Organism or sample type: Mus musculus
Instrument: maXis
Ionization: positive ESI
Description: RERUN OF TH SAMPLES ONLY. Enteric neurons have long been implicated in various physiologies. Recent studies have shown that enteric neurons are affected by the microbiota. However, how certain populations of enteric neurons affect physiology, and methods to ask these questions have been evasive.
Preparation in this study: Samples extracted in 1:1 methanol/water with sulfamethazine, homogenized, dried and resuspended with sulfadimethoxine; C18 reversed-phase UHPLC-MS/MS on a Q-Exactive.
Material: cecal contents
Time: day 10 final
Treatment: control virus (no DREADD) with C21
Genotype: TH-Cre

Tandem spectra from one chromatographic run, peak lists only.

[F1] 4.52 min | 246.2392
peak_mz|Intensity
84.9592|5
88.0821|4
98.9745|5
124.0882|17
176.8948|4
202.2149|7
228.2305|33
246.2422|100

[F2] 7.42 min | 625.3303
peak_mz|Intensity
393.9688|3
455.9872|3
475.9939|3
477.9905|5
540.0063|14
541.0078|2
558.0182|4
622.0284|100
623.0317|27
625.3342|9

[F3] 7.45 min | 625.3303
peak_mz|Intensity
393.9686|3
415.9735|2
455.9872|2
475.9933|2
477.9877|4
540.0058|11
541.0105|3
558.0165|4
622.0290|100
623.0325|21
625.3348|2

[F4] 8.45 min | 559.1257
peak_mz|Intensity
283.2656|3
559.1313|100

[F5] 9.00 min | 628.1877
peak_mz|Intensity
73.0433|13
149.0423|10
184.8885|11
207.0263|10
223.0620|44
224.0632|14
225.0466|40
266.9976|20
281.0471|24
285.0111|36
297.0825|11
299.0614|37
301.0602|13
303.0139|9
342.0286|10
355.0674|100
356.0688|36
357.0642|18
358.0639|10
359.0280|20
371.1006|24
373.0785|11
625.0400|13
625.3370|15
626.3359|8

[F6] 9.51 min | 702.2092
peak_mz|Intensity
73.0439|8
137.0555|7
149.0455|12
184.8889|17
223.0641|26
224.0594|7
225.0410|18
266.9979|10
281.0526|12
284.8162|18
285.0105|12
297.0769|12
299.0627|32
300.0626|22
301.0626|12
341.0198|10
355.0679|100
356.0708|35
357.0686|13
359.0273|41
360.0313|9
371.0972|8
429.0898|24
431.0878|11
445.1264|8

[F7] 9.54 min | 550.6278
peak_mz|Intensity
184.8907|5
251.0880|5
550.6288|100

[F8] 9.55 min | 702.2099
peak_mz|Intensity
80.9489|27
223.0632|25
281.0542|16
285.0064|23
297.0871|23
299.0650|49
341.0221|23
355.0679|100
356.0722|43
357.0686|27
359.0281|61
371.1013|26
429.0780|20

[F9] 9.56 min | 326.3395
peak_mz|Intensity
74.0594|6
105.0680|4
116.9716|13
117.9597|7
209.0746|4
215.8893|10
217.8822|7
220.8694|8
228.8975|5
230.8654|5
230.8875|4
233.8982|12
243.8840|5
251.9119|5
256.8917|7
258.8789|3
261.8904|11
284.3318|4
326.3402|100

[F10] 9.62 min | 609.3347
peak_mz|Intensity
184.8883|12
216.9227|8
607.2855|4
607.3326|8
609.3419|100

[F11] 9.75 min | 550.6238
peak_mz|Intensity
80.9466|6
184.8962|6
190.9008|5
550.6308|100

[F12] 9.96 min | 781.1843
peak_mz|Intensity
223.0648|3
224.0633|2
225.0541|1
281.0520|2
283.0456|1
284.8099|1
285.8136|1
287.0121|2
299.0625|5
300.0620|1
301.0514|2
355.0713|2
356.0725|3
357.0725|7
358.0651|2
359.0354|2
360.0273|1
361.0293|1
371.0930|1
372.1018|1
373.0984|2
374.0979|2
415.0445|1
429.0894|1
430.0971|1
431.0847|2
447.1164|1
781.1888|100

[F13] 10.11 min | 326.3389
peak_mz|Intensity
115.9636|11
116.9720|13
117.9600|7
133.9732|6
192.8730|10
193.8725|6
210.8838|9
215.8874|21
220.8669|19
228.8936|10
230.8585|7
230.8847|8
232.8599|7
233.8969|21
235.8953|15
238.8821|15
243.8842|10
245.8771|9
251.9078|10
253.9047|7
256.8933|11
258.8826|8
261.8926|13
263.8887|6
279.9045|9
326.3419|100

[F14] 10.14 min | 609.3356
peak_mz|Intensity
124.0846|3
195.1014|3
223.0879|3
267.1228|3
355.0693|3
356.0731|2
607.3288|4
609.3391|100

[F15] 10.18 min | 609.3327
peak_mz|Intensity
107.9656|4
181.0825|3
209.0798|3
381.1869|3
385.1758|2
607.3250|7
609.3415|100

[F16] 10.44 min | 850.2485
peak_mz|Intensity
167.0547|6
223.0645|22
224.0611|7
225.0421|6
239.0915|8
266.9978|7
281.0500|11
285.0092|19
286.0087|7
297.0825|13
299.0633|31
300.0631|6
341.0173|7
355.0693|100
356.0715|38
357.0670|22
358.0679|7
359.0285|28
360.0240|14
361.0301|9
371.0997|49
372.1015|16
373.0901|8
429.0873|22
430.0877|12
431.0850|9
445.1213|12
446.1234|8

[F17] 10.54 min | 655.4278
peak_mz|Intensity
123.0427|3
132.9868|2
197.0774|2
255.1333|2
417.2373|2
443.2927|4
445.2721|18
446.2816|7
460.2966|74
461.3006|32
485.2972|2
653.3542|2
655.4329|100

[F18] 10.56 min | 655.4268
peak_mz|Intensity
127.0759|3
209.0856|4
417.2355|4
445.2738|31
446.2757|6
460.2936|86
461.2974|31
462.3011|5
655.4324|100

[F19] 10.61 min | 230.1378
peak_mz|Intensity
84.0458|5
107.0582|15
116.9716|5
118.9643|15
120.9675|6
128.9636|7
129.9673|5
131.0616|9
145.9543|6
148.0859|100
172.0851|5
230.1398|75

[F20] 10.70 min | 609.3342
peak_mz|Intensity
115.9618|2
193.0796|1
195.0989|2
235.1276|2
237.1125|2
607.3242|11
607.3911|2
609.3408|100

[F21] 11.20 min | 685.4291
peak_mz|Intensity
685.4363|100

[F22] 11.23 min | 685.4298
peak_mz|Intensity
685.4366|100

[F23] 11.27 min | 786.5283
peak_mz|Intensity
122.0951|17
123.0423|3
123.1001|4
124.0859|100
125.0887|7
158.9635|4
213.0498|3
216.9202|5
218.9162|4
269.1334|3
296.1543|3
323.1403|2
379.1721|3
400.2041|3
439.2115|3
440.2088|3
495.2672|22
496.2720|8
551.3279|30
552.3328|9
553.3380|5
607.3901|28
608.3885|9
663.4626|23
664.4536|10
665.4758|3

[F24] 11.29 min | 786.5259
peak_mz|Intensity
122.0961|28
123.0957|8
124.0868|100
125.0885|6
175.0307|7
184.8847|8
193.0837|7
216.9220|9
495.2651|17
496.2740|20
551.3289|23
552.3348|14
607.3952|35
608.3981|10
663.4564|40
664.4584|14
783.1761|5

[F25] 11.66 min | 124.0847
peak_mz|Intensity
79.0534|12
95.0473|3
106.0643|25
107.0720|21
120.0791|8
121.0876|29
122.0952|100
124.0849|7

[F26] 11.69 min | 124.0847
peak_mz|Intensity
77.0380|7
79.0530|18
80.0572|5
92.0472|7
95.0491|10
106.0465|4
106.0645|27
107.0723|32
108.0780|6
120.0779|17
121.0867|43
122.0966|100
124.0838|16

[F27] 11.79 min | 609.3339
peak_mz|Intensity
90.9738|1
117.9616|1
123.0402|1
132.9831|1
147.0036|1
158.9638|1
165.0522|1
181.0823|1
193.0815|1
197.0772|1
200.9522|1
216.9230|1
223.1015|1
226.9511|3
237.1104|2
265.1008|1
305.0931|1
381.1816|1
568.9781|1
607.3214|5
607.3945|1
607.5237|1
609.3405|100

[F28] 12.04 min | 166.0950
peak_mz|Intensity
83.0610|13
121.0633|5
124.0858|100
125.0895|13
148.0833|8

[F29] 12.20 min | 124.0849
peak_mz|Intensity
57.9358|6
72.9366|8
74.9367|21
77.0373|13
79.0526|20
84.9592|9
98.9611|7
99.9461|15
101.9471|20
106.0647|41
107.0692|15
109.9457|8
116.9710|36
118.9667|5
120.0801|9
121.0875|43
122.0952|100
